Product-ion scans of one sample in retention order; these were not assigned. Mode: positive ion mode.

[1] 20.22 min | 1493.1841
(714.6805, 21), (731.6296, 445), (732.5972, 504), (733.5657, 91), (745.6279, 25), (746.6412, 31), (760.6680, 673), (761.5875, 710), (762.5348, 150), (774.5933, 70), (775.5974, 87), (943.7053, 695), (944.6501, 1000), (945.6082, 222)

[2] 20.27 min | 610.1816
(147.0656, 72), (149.0448, 126), (221.0843, 338), (239.0949, 61), (266.9989, 163), (281.0511, 247), (285.0095, 170), (299.0617, 101), (326.9657, 36), (344.9765, 27), (355.0699, 1000), (400.9844, 172), (415.0365, 110), (418.9948, 32), (489.0557, 25)

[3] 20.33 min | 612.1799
(147.0654, 129), (149.0447, 235), (150.0436, 28), (151.0415, 37), (221.0842, 471), (222.0849, 124), (223.0808, 185), (239.0949, 79), (241.0919, 32), (266.9990, 203), (267.9995, 76), (268.9963, 153), (281.0511, 240), (282.0515, 96), (283.0482, 184), (285.0094, 215), (286.0099, 96), (287.0068, 160), (299.0617, 95), (300.0620, 54), (301.0585, 91), (326.9677, 28), (328.9622, 48), (344.9760, 24), (346.9741, 31), (355.0699, 679), (356.0703, 399), (357.0674, 1000), (400.9832, 83), (401.9846, 79), (402.9824, 238), (415.0375, 49), (416.0363, 29), (417.0351, 137), (420.9957, 36), (491.0515, 23)

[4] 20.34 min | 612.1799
(221.0539, 50), (223.0485, 24), (281.0287, 38), (283.0706, 44), (355.1022, 598), (356.1218, 384), (357.0582, 1000), (371.0878, 34), (372.1199, 20), (373.0848, 64), (579.1151, 97), (595.1061, 54)

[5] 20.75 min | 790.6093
(124.9996, 47), (184.0732, 1000), (185.0767, 427), (186.0775, 409), (187.0810, 107)

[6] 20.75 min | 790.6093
(184.0444, 1000), (185.0428, 483), (186.0222, 475), (187.0068, 113), (188.0779, 25), (731.5370, 29)

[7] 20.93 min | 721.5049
(184.0732, 1000), (185.0768, 274), (186.0776, 139), (280.2995, 80), (281.3030, 55)

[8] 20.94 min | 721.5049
(184.0231, 1000), (185.0349, 215), (185.9859, 124), (479.3261, 35), (480.3912, 23), (481.4037, 23), (596.5555, 38), (597.4924, 118), (663.5058, 21)

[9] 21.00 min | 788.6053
(184.0123, 1000), (185.0229, 232), (186.0350, 97), (729.4534, 24), (745.5923, 64)

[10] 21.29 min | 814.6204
(184.0537, 1000), (185.0481, 229), (185.9926, 59), (367.1459, 28), (771.4778, 96), (784.7926, 20)

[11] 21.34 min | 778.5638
(294.3036, 25), (295.2746, 31), (385.2579, 172), (386.2637, 347), (387.2366, 225), (389.3335, 43), (390.3368, 96), (392.2620, 688), (393.2616, 1000), (394.2619, 534), (637.5316, 59), (748.5127, 23), (749.1721, 20), (760.5047, 536)

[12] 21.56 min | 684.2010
(147.0658, 121), (149.0450, 213), (207.0327, 130), (209.0117, 21), (221.0846, 412), (223.0639, 53), (225.0432, 193), (239.0952, 75), (266.2846, 73), (266.9993, 120), (281.0514, 189), (285.0099, 131), (295.1032, 20), (299.0621, 80), (324.9865, 31), (341.0180, 1000), (355.0705, 491), (359.0287, 437), (400.9850, 149), (415.0371, 25), (418.9956, 30), (429.0888, 240), (475.0037, 51)

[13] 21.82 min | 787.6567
(184.0515, 1000), (185.0580, 228), (186.0849, 70), (769.7253, 279)

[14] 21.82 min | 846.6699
(184.0431, 583), (524.3190, 49), (785.6395, 28), (786.5914, 248), (787.6346, 164), (788.6652, 1000)

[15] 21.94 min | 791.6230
(124.9998, 35), (184.0734, 1000), (185.0769, 320), (186.0776, 225), (187.0811, 23)

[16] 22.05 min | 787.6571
(184.0167, 1000), (185.0103, 275), (186.0159, 87), (769.5651, 255)

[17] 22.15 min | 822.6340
(184.0309, 1000), (681.5764, 33), (761.6580, 36), (762.5833, 376), (763.5524, 179), (793.3832, 45)

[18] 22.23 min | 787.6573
(184.0160, 1000), (185.0334, 131), (186.0478, 37), (663.5737, 37), (769.7365, 132)

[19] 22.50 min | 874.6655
(184.0619, 1000), (564.4031, 28), (691.5934, 27), (814.5867, 142), (815.5411, 115), (855.5875, 45), (856.5987, 63)

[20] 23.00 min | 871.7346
(108.9655, 155), (128.1289, 116), (184.0734, 433), (186.0848, 155), (199.1103, 112), (259.0061, 155), (279.0309, 121), (300.9752, 147), (460.5151, 167), (515.9099, 136), (688.5332, 1000)

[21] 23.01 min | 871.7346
(556.5345, 28), (597.6043, 37), (633.5342, 124), (686.6593, 27), (687.7250, 82), (688.5931, 1000), (768.8719, 25), (786.6922, 22), (811.8657, 112), (812.5792, 814), (813.7522, 33), (824.9960, 59), (825.7900, 84), (835.7479, 103), (836.8118, 33), (853.7129, 248), (854.7226, 52), (860.5188, 22), (871.7365, 844)

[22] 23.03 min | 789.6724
(184.0997, 1000), (185.0227, 202), (186.0255, 51), (770.7139, 133), (771.7217, 131)

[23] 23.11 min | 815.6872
(184.0163, 1000), (185.0423, 234), (186.0610, 61), (796.7062, 66), (797.6884, 213), (806.7252, 27)

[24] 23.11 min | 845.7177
(93.9347, 41), (95.0601, 26), (124.9993, 51), (182.9354, 28), (184.0732, 1000), (185.0771, 113), (186.0767, 56), (287.9272, 28), (320.3507, 30), (466.9184, 27), (508.2207, 27), (548.9576, 27), (577.8687, 27), (612.6094, 44), (656.6259, 34), (673.6135, 27), (701.7847, 30), (718.5363, 33), (720.4094, 31), (732.2661, 56), (732.5783, 30), (733.2729, 186), (769.2368, 25), (788.3282, 58), (789.3372, 477)

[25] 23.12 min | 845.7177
(184.0641, 146), (185.1768, 28), (460.3067, 48), (461.4045, 32), (465.4754, 22), (521.7352, 72), (530.6689, 61), (607.3932, 70), (630.6620, 62), (631.8920, 55), (635.5447, 43), (662.6447, 63), (683.6736, 36), (733.3138, 52), (738.2430, 34), (785.1638, 31), (786.6535, 57), (788.3565, 187), (789.3499, 1000), (790.4764, 186), (809.7955, 58), (810.8582, 34), (813.6985, 21), (816.0316, 92), (816.8040, 73), (827.7012, 216), (829.4476, 23), (836.4175, 186), (837.2009, 191)

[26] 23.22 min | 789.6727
(184.0278, 1000), (185.0163, 242), (186.0334, 94), (770.6606, 27), (771.6612, 205)

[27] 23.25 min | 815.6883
(184.0153, 1000), (185.0116, 200), (186.0470, 45), (796.6767, 137), (797.6595, 159)

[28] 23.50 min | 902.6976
(184.0591, 1000), (592.5541, 76), (719.8214, 24), (841.7933, 50), (842.7223, 442), (843.7007, 177), (844.7338, 30), (845.6545, 39), (846.5391, 21), (883.7005, 71), (884.6580, 78), (885.6435, 24), (902.7034, 440)

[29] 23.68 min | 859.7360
(184.0236, 24), (385.2800, 55), (386.2745, 49), (413.2934, 67), (469.4166, 98), (474.3974, 333), (475.3574, 327), (512.2725, 24), (550.5612, 50), (574.4520, 134), (575.5390, 38), (600.8467, 21), (618.7239, 128), (619.6473, 43), (621.2678, 67), (676.6545, 35), (695.6813, 49), (696.6999, 35), (718.5616, 36), (799.7305, 55), (800.6536, 113), (823.7225, 105), (824.8176, 66), (829.9224, 1000), (830.6902, 266), (840.9269, 58), (841.7190, 240), (850.5754, 32)

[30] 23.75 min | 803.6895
(124.9997, 27), (184.0733, 1000), (185.0768, 136), (186.0774, 25)

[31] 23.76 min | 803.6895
(184.0423, 1000), (185.0357, 145), (186.0111, 45), (784.7032, 23), (785.7319, 131), (803.6834, 330)

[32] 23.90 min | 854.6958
(184.0464, 1000), (185.0004, 46), (592.5716, 29), (671.6338, 24), (794.6105, 177), (795.6193, 177)

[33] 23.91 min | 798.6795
(124.9992, 25), (184.0732, 1000), (185.0768, 109), (264.2682, 32), (615.6233, 44)

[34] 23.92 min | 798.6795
(184.1037, 68), (185.0088, 8), (607.6622, 9), (615.6852, 36), (618.6607, 80), (636.7441, 21), (657.6804, 21), (738.7634, 25), (739.6660, 159), (740.6743, 12), (749.5830, 10), (755.6823, 9), (765.6051, 57), (779.6680, 23), (780.7161, 312), (781.7394, 19), (798.6697, 1000)

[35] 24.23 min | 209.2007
(139.0988, 292), (149.0020, 1000), (166.1059, 41), (167.0192, 500), (182.1759, 302), (190.9865, 879)

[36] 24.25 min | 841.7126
(184.0357, 1000), (646.6934, 26), (717.6970, 31), (764.5300, 34), (780.6808, 62), (781.6405, 375), (782.6286, 122), (794.5673, 53), (811.0675, 41), (812.0556, 81), (812.7423, 61), (823.6818, 320)

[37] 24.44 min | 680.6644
(119.0661, 165), (130.0009, 164), (203.8828, 170), (264.2659, 211), (288.1046, 179), (294.2766, 256), (330.2987, 201), (368.3872, 312), (428.9799, 170), (435.9893, 184), (610.5345, 221), (637.7917, 169), (662.6404, 1000)

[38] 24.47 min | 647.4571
(147.1170, 11), (189.1641, 11), (291.1149, 9), (347.1776, 54), (348.1809, 8), (385.2299, 19), (403.2405, 15), (441.2924, 145), (442.2953, 38), (591.3967, 38), (592.4003, 13), (647.4589, 1000)

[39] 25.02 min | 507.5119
(415.5029, 45), (433.4966, 193), (435.5114, 28), (453.4972, 1000), (454.4172, 41)

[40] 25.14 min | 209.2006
(139.1378, 253), (149.0415, 1000), (152.1564, 23), (166.1447, 37), (167.0441, 464), (182.2172, 286), (191.0453, 930)

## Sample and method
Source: Homo sapiens
Material: plasma
Extract: modified Folch chloroform/methanol
Method: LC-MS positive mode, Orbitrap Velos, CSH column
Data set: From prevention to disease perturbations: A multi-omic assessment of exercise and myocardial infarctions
